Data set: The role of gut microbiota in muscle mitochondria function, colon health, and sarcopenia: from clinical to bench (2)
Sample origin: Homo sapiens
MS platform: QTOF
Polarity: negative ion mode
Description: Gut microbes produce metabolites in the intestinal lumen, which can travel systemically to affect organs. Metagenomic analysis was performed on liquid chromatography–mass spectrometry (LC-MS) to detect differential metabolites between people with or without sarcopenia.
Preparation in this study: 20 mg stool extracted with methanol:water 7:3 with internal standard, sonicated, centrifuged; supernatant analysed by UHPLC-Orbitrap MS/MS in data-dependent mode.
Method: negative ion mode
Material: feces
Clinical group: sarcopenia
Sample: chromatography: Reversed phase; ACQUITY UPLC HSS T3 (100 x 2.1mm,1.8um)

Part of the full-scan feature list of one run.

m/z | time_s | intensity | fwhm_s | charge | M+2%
217.003 | 464 | 2.8e3 | 35 | - | -
436.336 | 465 | 2.2e3 | 3 | - | -
229.181 | 466 | 3.6e3 | 28 | - | -
387.254 | 467 | 3.8e4 | 3 | 1 | -
496.301 | 467 | 3.9e3 | 3 | - | -
775.512 | 467 | 2.1e3 | 2 | 1 | -
497.294 | 467 | 1.8e3 | 11 | - | -
423.229 | 468 | 2.8e3 | 3 | 1 | 35
447.310 | 468 | 2.4e3 | 5 | 1 | -
438.261 | 468 | 3.7e3 | 3 | 1 | -
209.949 | 470 | 3.4e3 | 17 | - | -
313.238 | 470 | 2.1e3 | 3 | 1 | -
171.139 | 471 | 2.3e3 | 21 | - | -
389.269 | 472 | 1.5e4 | 3 | 1 | -
425.245 | 472 | 2.8e3 | 4 | 1 | 29
452.264 | 472 | 2.2e3 | 3 | - | -
219.977 | 473 | 2.2e3 | 35 | - | -
618.224 | 475 | 8.5e3 | 3 | 1 | 7
538.206 | 476 | 1.9e3 | 4 | 1 | -
453.232 | 476 | 2.1e5 | 6 | 1 | -
79.958 | 477 | 3.1e3 | 147 | - | -
438.262 | 479 | 5.0e4 | 6 | 1 | 2
538.192 | 479 | 1.9e3 | 5 | 1 | -
450.262 | 481 | 3.7e3 | 4 | 1 | -
243.899 | 484 | 3.8e3 | 38 | - | -
499.308 | 486 | 1.8e3 | 10 | 1 | -
391.284 | 487 | 2.6e3 | 3 | 1 | -
476.276 | 488 | 1.8e3 | 3 | 1 | -
438.262 | 489 | 1.2e5 | 3 | 1 | 2
877.530 | 489 | 8.2e3 | 2 | 1 | 8
241.217 | 489 | 2.5e3 | 4 | 1 | -
894.513 | 489 | 2.1e3 | 4 | 1 | -
523.238 | 489 | 1.8e3 | 5 | 1 | -
538.186 | 489 | 4.0e3 | 4 | 1 | 8
243.196 | 492 | 2.0e3 | 16 | - | -
541.161 | 493 | 3.6e3 | 3 | 1 | -
209.949 | 493 | 2.6e3 | 4 | - | -
476.264 | 496 | 3.6e3 | 2 | 1 | -
805.558 | 497 | 8.2e3 | 3 | 1 | 10
783.578 | 498 | 4.7e5 | 3 | 1 | 11
391.285 | 498 | 1.7e5 | 4 | 1 | 2
427.262 | 498 | 1.2e5 | 5 | 1 | 23
491.210 | 498 | 1.1e5 | 4 | 1 | 5
454.280 | 498 | 3.2e4 | 4 | - | -
61.989 | 498 | 1.8e4 | 7 | - | -
847.537 | 498 | 3.8e3 | 5 | 1 | 20
476.273 | 498 | 5.1e3 | 3 | 1 | -
515.303 | 498 | 3.4e3 | 4 | 1 | 9
434.266 | 499 | 2.4e3 | 3 | 1 | -
497.292 | 499 | 2.0e3 | 11 | - | -
781.560 | 500 | 2.7e4 | 2 | 1 | -
489.194 | 500 | 1.0e4 | 2 | 1 | -
115.921 | 500 | 3.3e3 | 8 | - | -
436.337 | 501 | 1.4e5 | 4 | 1 | 7
536.261 | 501 | 4.3e4 | 2 | 1 | 11
425.245 | 501 | 1.8e4 | 3 | 1 | -
873.679 | 501 | 1.7e4 | 2 | - | -
874.683 | 501 | 1.6e4 | 2 | 1 | 10
452.264 | 501 | 1.1e4 | 3 | 1 | -
779.544 | 501 | 3.1e3 | 3 | 1 | -
161.914 | 501 | 1.8e3 | 7 | - | -
499.332 | 501 | 6.0e4 | 3 | 1 | 6
389.269 | 501 | 2.5e4 | 3 | 1 | -
892.588 | 501 | 5.7e3 | 3 | 1 | 28
472.312 | 501 | 2.7e3 | 3 | 1 | 28
550.328 | 501 | 2.0e3 | 3 | 1 | -
243.196 | 505 | 2.4e3 | 16 | - | -
199.804 | 505 | 1.9e3 | 35 | - | -
197.808 | 506 | 3.9e3 | 35 | - | -
217.003 | 506 | 1.9e3 | 18 | - | -
453.230 | 506 | 4.1e3 | 10 | 1 | -
576.213 | 509 | 7.5e3 | 3 | 1 | 6
513.217 | 509 | 3.3e3 | 3 | 1 | -
449.326 | 509 | 2.2e3 | 3 | 1 | -
515.303 | 510 | 2.6e3 | 6 | - | -
195.811 | 511 | 3.5e3 | 55 | - | -
452.276 | 514 | 2.9e3 | 4 | - | -
118.920 | 515 | 3.2e3 | 115 | - | -
415.280 | 517 | 1.8e3 | 3 | 1 | -
551.303 | 519 | 1.4e4 | 2 | 1 | 7
497.292 | 520 | 2.1e3 | 3 | 1 | -
452.278 | 521 | 5.2e4 | 4 | 1 | 2
552.201 | 521 | 3.4e3 | 4 | 1 | 10
456.250 | 521 | 1.1e5 | 11 | - | -
908.531 | 521 | 2.3e4 | 3 | 1 | 10
537.323 | 521 | 2.7e3 | 4 | 1 | -
905.561 | 521 | 2.4e3 | 3 | 1 | -
457.248 | 522 | 1.9e4 | 10 | 1 | -
429.230 | 522 | 3.3e3 | 4 | 1 | -
455.248 | 523 | 4.7e5 | 13 | - | -
560.218 | 523 | 8.0e3 | 3 | 1 | 6
555.170 | 524 | 2.1e3 | 15 | - | -
911.498 | 525 | 3.7e3 | 8 | 1 | -
933.480 | 525 | 2.9e3 | 10 | 1 | 21
540.223 | 525 | 2.3e3 | 21 | - | -
271.227 | 527 | 1.0e4 | 3 | 1 | -
477.227 | 527 | 2.7e3 | 15 | - | -
471.347 | 535 | 1.0e4 | 4 | 1 | 5
478.292 | 538 | 2.4e3 | 5 | 1 | -
243.196 | 541 | 2.0e3 | 4 | 1 | -
436.282 | 542 | 2.0e3 | 4 | 1 | -
269.211 | 544 | 6.4e3 | 3 | 1 | -
429.296 | 546 | 2.5e3 | 6 | 1 | -
375.289 | 548 | 2.3e3 | 3 | 1 | -
243.899 | 551 | 2.6e3 | 18 | - | -
209.949 | 552 | 1.8e3 | 17 | - | -
297.243 | 554 | 2.4e3 | 4 | 1 | -
135.895 | 556 | 3.9e3 | 6 | - | -
375.290 | 556 | 5.8e4 | 5 | 1 | 2
751.586 | 556 | 4.2e4 | 4 | 1 | 7
99.926 | 556 | 1.4e4 | 124 | 1 | -
411.266 | 556 | 6.0e3 | 5 | 1 | 27
115.921 | 556 | 5.1e3 | 5 | - | -
161.914 | 556 | 2.8e3 | 5 | - | -
773.567 | 556 | 2.1e3 | 3 | 1 | -
473.219 | 556 | 2.0e3 | 2 | 1 | -
460.267 | 556 | 1.9e3 | 5 | 1 | -
475.215 | 557 | 8.9e4 | 2 | 1 | 5
116.929 | 557 | 7.3e4 | 109 | - | -
117.929 | 557 | 6.1e3 | 137 | - | -
114.934 | 557 | 2.2e3 | 138 | - | -
134.895 | 558 | 5.2e4 | 6 | - | -
297.243 | 563 | 2.0e3 | 4 | - | -
199.170 | 574 | 6.1e3 | 3 | 1 | -
205.159 | 576 | 1.9e3 | 3 | 1 | -
535.309 | 579 | 2.2e4 | 5 | 1 | 7
432.277 | 583 | 1.8e3 | 4 | 1 | -
413.264 | 584 | 2.3e3 | 7 | - | -
216.853 | 584 | 3.4e3 | 5 | 1 | -
375.290 | 585 | 5.1e4 | 4 | 1 | 2
473.220 | 585 | 4.4e3 | 4 | 1 | -
751.588 | 585 | 2.3e5 | 3 | 1 | 9
475.216 | 585 | 2.0e5 | 4 | 1 | 5
435.310 | 585 | 5.9e3 | 6 | 1 | -
773.568 | 585 | 4.8e3 | 4 | 1 | 10
411.266 | 586 | 7.9e3 | 6 | 1 | -
115.921 | 587 | 5.9e3 | 7 | - | -
161.914 | 587 | 3.3e3 | 7 | - | -
299.259 | 591 | 9.7e4 | 4 | 1 | 1
134.895 | 591 | 8.8e4 | 12 | 1 | 24
335.235 | 591 | 1.3e4 | 3 | 1 | 29
132.900 | 591 | 2.7e3 | 12 | - | -
384.235 | 591 | 2.2e3 | 4 | 1 | -
373.274 | 596 | 1.3e4 | 4 | 1 | -
473.198 | 596 | 5.1e3 | 2 | 1 | -
747.554 | 596 | 3.0e3 | 3 | 1 | 23
422.199 | 596 | 1.8e3 | 2 | - | -
358.251 | 596 | 2.5e4 | 3 | 1 | 24
61.989 | 596 | 2.4e4 | 4 | - | -
382.295 | 596 | 1.1e4 | 4 | 1 | -
385.269 | 596 | 7.8e3 | 4 | 1 | -
696.554 | 596 | 3.6e3 | 3 | 1 | 14
153.868 | 598 | 2.0e3 | 5 | - | -
725.303 | 604 | 2.3e3 | 6 | 1 | 15
670.363 | 604 | 2.0e3 | 6 | 1 | -
297.243 | 606 | 3.6e4 | 4 | 1 | -
333.219 | 606 | 2.6e3 | 4 | 1 | 37
271.227 | 610 | 6.5e3 | 4 | 1 | -
725.303 | 613 | 2.8e3 | 4 | 1 | 16
670.362 | 613 | 2.5e3 | 3 | 1 | -
277.216 | 630 | 3.7e3 | 4 | 1 | -
285.242 | 634 | 3.7e3 | 4 | 1 | -
271.227 | 634 | 1.8e3 | 3 | - | -
283.263 | 635 | 3.5e3 | 13 | 1 | -
227.201 | 637 | 1.8e3 | 3 | - | -
61.989 | 639 | 6.3e3 | 4 | - | -
360.266 | 639 | 3.4e3 | 3 | 1 | 34
387.285 | 639 | 2.0e3 | 3 | 1 | -
253.216 | 649 | 2.4e3 | 4 | 1 | -
234.819 | 657 | 1.9e3 | 33 | 1 | 40
241.216 | 658 | 2.0e3 | 5 | - | -
115.921 | 662 | 9.8e3 | 26 | - | -
134.895 | 662 | 1.1e5 | 9 | - | -
135.895 | 662 | 7.1e3 | 10 | - | -
161.914 | 662 | 6.3e3 | 29 | - | -
132.900 | 662 | 3.1e3 | 9 | - | -
136.891 | 663 | 3.0e4 | 5 | 1 | 2
158.939 | 663 | 2.1e4 | 5 | 1 | 2
114.949 | 663 | 2.2e3 | 8 | - | -
279.232 | 663 | 1.9e3 | 4 | 1 | -
982.987 | 670 | 1.9e3 | 561 | - | -
481.297 | 670 | 2.1e3 | 14 | 1 | -
154.973 | 689 | 6.7e3 | 172 | - | -
113.989 | 690 | 1.8e3 | 142 | - | -
378.917 | 692 | 2.3e3 | 142 | - | -
134.894 | 694 | 4.2e4 | 6 | - | -
136.891 | 694 | 1.1e4 | 6 | 1 | -
135.895 | 694 | 3.6e3 | 7 | - | -
498.914 | 708 | 2.9e3 | 192 | - | -
281.247 | 710 | 3.0e3 | 14 | - | -
362.939 | 715 | 4.6e3 | 187 | - | -
68.996 | 716 | 8.7e3 | 172 | - | -
384.934 | 716 | 2.2e3 | 166 | - | -
112.986 | 718 | 1.2e5 | 143 | - | -
1034.990 | 718 | 7.7e4 | 313 | - | -
248.960 | 718 | 8.6e3 | 145 | - | -
1035.990 | 721 | 6.4e3 | 295 | - | -
1033.988 | 722 | 4.1e5 | 418 | - | -
158.939 | 724 | 2.1e4 | 3 | 1 | 2
146.966 | 724 | 2.4e3 | 3 | - | -
